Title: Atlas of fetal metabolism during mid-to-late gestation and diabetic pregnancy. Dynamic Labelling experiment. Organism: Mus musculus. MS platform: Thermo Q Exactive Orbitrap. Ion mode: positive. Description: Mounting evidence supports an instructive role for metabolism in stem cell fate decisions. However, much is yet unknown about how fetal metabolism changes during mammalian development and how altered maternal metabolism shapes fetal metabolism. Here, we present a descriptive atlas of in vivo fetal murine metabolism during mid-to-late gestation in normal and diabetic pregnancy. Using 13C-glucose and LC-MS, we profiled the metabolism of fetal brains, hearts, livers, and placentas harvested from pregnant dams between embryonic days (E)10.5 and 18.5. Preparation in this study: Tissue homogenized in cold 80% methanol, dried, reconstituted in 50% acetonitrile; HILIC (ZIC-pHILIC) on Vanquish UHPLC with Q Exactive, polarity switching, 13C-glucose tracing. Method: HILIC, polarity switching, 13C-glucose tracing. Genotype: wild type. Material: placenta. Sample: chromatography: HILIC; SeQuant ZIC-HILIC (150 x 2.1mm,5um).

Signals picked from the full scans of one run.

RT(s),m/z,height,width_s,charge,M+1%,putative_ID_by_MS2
376,162.1122,8.0e8,18,1,8,C7H16NO3+
376,163.1095,3.2e6,18,-,-,
376,323.2168,1.4e6,12,-,-,C14H31N2O6+
376,102.0916,1.2e6,15,-,-,C5H12NO+
376,321.2378,9.9e5,12,-,-,
376,160.1274,8.4e5,14,-,-,
376,103.0393,7.1e5,18,-,-,
378,160.1332,1.9e8,17,1,9,
378,162.1051,5.1e6,18,-,-,
378,161.1301,6.0e5,17,-,-,
378,101.0600,3.7e5,15,-,-,
381,146.1174,2.4e7,14,1,8,C7H16NO2+
381,144.1019,1.0e6,8,-,-,
381,160.1387,9.5e5,17,-,-,
381,166.0525,8.2e5,11,-,-,
381,160.1427,5.0e5,8,-,-,
384,112.1123,4.5e6,57,1,8,C7H14N+
384,175.1074,2.2e6,12,-,-,
387,104.0709,6.5e5,18,-,-,
390,276.1548,2.6e5,13,-,-,
393,118.0864,2.7e6,20,1,5,
393,205.0682,4.1e5,17,1,7,
393,247.0573,4.0e5,14,-,-,
393,100.0761,3.7e5,10,-,-,
393,137.0457,1.9e5,17,-,-,
397,259.0920,2.7e5,13,-,-,
397,250.0505,2.5e5,73,1,8,
397,168.0766,2.0e5,13,-,-,
400,262.1281,3.1e5,14,-,-,
400,203.0525,3.0e5,20,1,7,
404,234.0767,1.2e6,70,1,7,
404,176.1280,1.2e6,14,1,8,
404,134.0812,2.2e5,10,-,-,
407,102.0553,1.4e6,10,1,14,
407,263.0733,3.3e5,20,1,10,
411,282.1178,1.4e6,13,1,13,C10H20NO8+
411,252.1073,1.2e6,13,1,10,C9H18NO7+
411,304.0997,8.5e5,13,1,12,
411,288.1379,2.6e5,13,-,-,
411,314.0839,2.4e5,16,1,10,
411,129.0659,2.4e5,16,-,-,
411,258.1275,2.3e5,13,-,-,
413,212.0948,2.0e7,42,1,8,C7H18NO4S+
413,120.0656,1.3e7,13,-,-,C4H10NO3+
413,74.0606,1.9e6,13,1,4,
413,332.0945,1.8e6,16,1,12,
413,274.0909,1.6e6,16,1,11,C11H16NO7+
413,310.1126,1.4e6,13,1,13,
413,292.1021,8.2e5,16,-,-,
413,234.0967,3.9e5,16,1,11,
413,191.1025,3.8e5,13,-,-,
413,543.1820,2.0e5,13,-,-,
413,348.0684,1.8e5,13,-,-,
417,229.1179,1.9e5,42,1,10,
420,156.0766,2.1e7,16,1,7,histidine; C6H9N3O2 [M+H]+
420,110.0715,6.4e6,16,-,-,C5H8N3+
420,333.0856,2.3e5,16,-,-,
420,157.0737,2.2e5,13,-,-,
420,290.1339,2.0e5,16,-,-,
423,126.0212,4.4e5,18,-,-,
423,133.0734,2.7e5,18,-,-,
423,318.1288,2.7e5,12,-,-,
426,132.0665,5.5e6,12,1,6,
426,198.1234,4.4e6,18,1,9,
426,90.0553,3.6e6,9,1,8,
426,280.0913,2.3e6,12,1,9,C8H20NO6P [M+Na]+
426,154.1337,1.4e6,18,1,8,
429,104.1072,3.5e6,9,1,5,
429,362.0829,7.4e5,19,1,8,
429,284.1057,7.0e5,15,-,-,
429,258.1209,6.2e5,15,-,-,
429,258.0982,5.1e5,15,-,-,
429,515.2122,4.7e5,12,-,-,
429,336.0865,3.0e5,18,-,-,
429,258.1278,2.8e5,15,-,-,
429,93.0654,1.9e5,15,-,-,
432,132.0766,2.6e8,12,1,0,
432,258.1096,1.2e8,15,1,9,
432,133.0799,1.2e7,12,1,2,
432,133.0737,3.2e6,12,1,3,
432,104.1073,3.2e6,19,1,5,
432,114.0664,2.0e6,15,1,3,
432,108.0116,9.1e5,9,-,-,
432,184.0730,6.0e5,15,-,-,C5H15NO4P+
432,389.1787,4.5e5,12,-,-,
432,259.1076,4.4e5,12,-,-,
432,343.1636,3.7e5,19,1,13,
432,124.9987,3.2e5,15,-,-,
432,115.0505,2.6e5,12,-,-,
432,446.1583,2.5e5,15,-,-,
432,262.1021,2.0e5,12,-,-,
432,283.1091,1.8e5,15,-,-,
432,215.0692,1.8e5,12,-,-,
435,126.0220,3.5e7,12,1,2,
435,230.0954,5.3e6,12,1,9,Ergothioneine; C9H16N3O2S [M]+
435,251.0361,1.0e6,12,-,-,
435,186.1057,7.1e5,16,-,-,
435,626.0795,3.4e5,12,-,-,
435,501.0651,3.3e5,16,-,-,
435,127.0214,2.2e5,13,-,-,
435,148.0037,1.9e5,29,-,-,
435,167.0483,1.9e5,15,-,-,
435,376.0503,1.9e5,16,-,-,
438,129.0660,5.5e5,13,-,-,
441,147.0762,3.2e7,10,1,6,C5H10N2O3 [M+H]+
441,309.1284,1.2e6,19,1,14,C11H21N2O8+
441,773.0756,3.0e5,19,-,-,
441,315.1486,2.3e5,16,-,-,
441,130.0541,1.9e5,22,-,-,
445,110.0273,7.9e5,16,-,-,
445,133.0604,4.5e5,10,-,-,
445,171.0762,3.0e5,23,1,9,
445,147.0697,2.3e5,13,-,-,
445,130.0548,2.1e5,19,-,-,
445,147.0824,1.9e5,16,-,-,
448,130.0499,3.4e7,19,1,6,
448,146.0923,2.5e6,10,1,6,
448,101.0713,1.1e6,19,1,5,C4H9N2O+
448,169.0581,8.8e5,13,-,-,
448,148.0733,2.6e5,19,-,-,
448,147.0706,2.4e5,16,-,-,
448,189.1231,1.9e5,16,-,-,
448,152.0315,1.8e5,13,-,-,
451,79.0218,1.1e6,178,-,-,
454,160.1078,4.9e5,16,-,-,
454,190.1184,3.4e5,29,1,8,
457,348.0697,3.0e6,19,1,10,
457,133.0606,8.8e5,16,1,5,
461,664.1152,2.0e6,19,1,24,
461,123.0554,1.2e6,19,1,6,
461,559.1571,5.4e5,16,1,21,
461,332.5611,3.1e5,19,2,23,
461,282.2787,2.3e5,13,1,17,
464,288.0743,3.7e6,19,1,9,C8H18NO8S+
464,104.0709,1.6e6,16,1,4,C4H10NO2+
464,290.0866,1.1e6,16,1,11,
464,326.1075,9.6e5,19,1,13,N-Glycolylneuraminic acid; C11H19NO10 [M+H]+
464,270.0637,7.6e5,19,1,10,
464,294.0943,6.9e5,19,-,-,
464,87.0445,6.7e5,16,-,-,
464,348.0890,6.1e5,19,1,12,
464,86.0605,5.4e5,16,-,-,
464,308.0972,5.3e5,16,1,14,
464,90.0554,3.6e5,16,-,-,
464,320.2174,1.8e5,16,1,14,
467,118.0864,1.2e6,54,-,-,
467,219.0972,7.2e5,15,1,10,
467,168.0324,3.0e5,19,1,4,
467,575.1411,2.6e5,19,1,22,
467,310.0560,2.6e5,25,1,10,
470,152.0487,1.8e6,16,-,-,
470,168.0436,5.8e5,12,-,-,
470,106.0502,5.6e5,15,1,4,
470,308.0901,1.9e5,16,1,11,
476,118.0612,9.4e6,15,1,3,
476,130.0499,6.9e6,19,1,7,
476,102.0553,1.9e6,19,1,5,
476,216.0628,8.5e5,16,-,-,
480,148.0603,1.7e7,19,1,6,C5H9NO4 [M+H]+
480,84.0449,1.6e6,19,1,5,
480,329.1481,3.8e5,15,-,-,
480,238.0446,2.7e5,15,-,-,
486,159.0763,3.6e6,16,1,8,C6H11N2O3+
486,176.1029,2.5e6,16,1,8,Citrulline; C6H13N3O3 [M+H]+
486,198.0846,3.3e5,13,-,-,
486,113.0711,3.2e5,16,-,-,
489,162.1123,8.6e5,13,-,-,C7H16NO3+
489,88.0398,4.6e5,10,1,6,
489,282.2785,2.6e5,13,-,-,
492,184.0732,7.3e7,19,1,6,C5H15NO4P+
492,206.0551,1.7e6,19,1,5,
492,367.1387,1.6e6,13,1,10,C10H29N2O8P2+
492,399.1438,1.4e6,16,1,14,S-adenosyl-L-methionine; C15H22N6O5S [M+H]+
492,395.1604,5.5e5,19,1,11,
492,162.0760,5.3e5,16,1,7,
492,124.9999,3.0e5,19,-,-,
492,144.0655,2.5e5,19,1,8,
492,185.0706,2.3e5,19,-,-,
492,222.0287,1.9e5,19,-,-,
495,262.0502,2.3e6,25,1,4,
495,134.0448,1.9e6,16,1,6,
495,249.0536,7.1e5,16,1,9,C8H13N2O5S+
495,358.1214,4.1e5,13,1,13,
495,184.0664,3.8e5,22,-,-,
495,184.0799,3.0e5,22,-,-,
495,116.0344,2.6e5,16,-,-,
495,336.1394,2.1e5,13,-,-,
495,365.1046,1.9e5,28,-,-,
498,275.0521,5.0e5,16,1,8,
505,126.1026,2.3e5,19,-,-,
508,192.0323,2.2e6,20,1,7,
508,146.0269,1.2e6,20,1,6,C5H8NO2S+
508,357.1219,2.9e5,16,-,-,
508,195.0425,2.1e5,20,-,-,
508,245.1128,1.9e5,16,1,12,
511,489.1136,2.1e6,13,1,15,Citicoline; C14H26N4O11P2 [M+H]+
511,276.1186,1.9e6,13,1,11,
511,511.0957,3.6e5,13,1,14,
511,205.0818,3.0e5,13,1,7,
518,132.0768,2.3e5,16,-,-,
